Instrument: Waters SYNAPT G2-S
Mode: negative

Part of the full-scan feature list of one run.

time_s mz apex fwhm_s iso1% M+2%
406 357.157 6.0e2 7 - -
406 469.205 4.9e2 11 - -
406 237.150 4.8e2 15 - -
406 257.141 4.6e2 4 - -
406 333.155 4.5e2 4 - -
407 268.156 4.3e3 5 13 -
407 544.297 2.1e3 8 35 -
407 377.176 2.0e3 6 - -
407 411.204 1.9e3 10 27 -
407 345.156 1.9e3 11 - -
407 356.155 1.1e3 8 - -
407 315.181 5.8e2 9 - -
407 365.199 4.1e2 24 - -
407 471.223 3.8e2 9 - -
408 212.129 5.8e3 5 - -
408 363.149 2.4e3 8 - -
408 409.188 1.5e3 5 - -
408 376.998 1.4e3 12 - -
408 599.346 1.3e3 4 - -
408 270.173 1.2e3 7 - -
408 441.214 6.6e2 7 - -
408 391.178 6.1e2 8 - -
408 385.224 4.5e2 6 - -
408 308.152 3.8e2 7 - -
409 415.234 4.9e3 5 28 -
409 215.129 1.1e3 6 - -
409 314.106 9.6e2 5 - -
409 208.098 7.4e2 5 - -
409 366.067 5.8e2 3 - -
409 571.042 5.5e2 42 - -
409 236.130 5.0e2 9 - -
409 297.042 5.0e2 12 - -
409 426.194 5.0e2 12 - -
409 345.172 4.1e2 6 - -
409 390.197 3.8e2 9 - -
409 355.141 3.1e2 6 - -
410 341.161 5.1e3 4 - -
410 275.006 4.1e3 11 16 9
410 157.087 2.9e3 12 10 -
410 294.112 2.6e3 4 - -
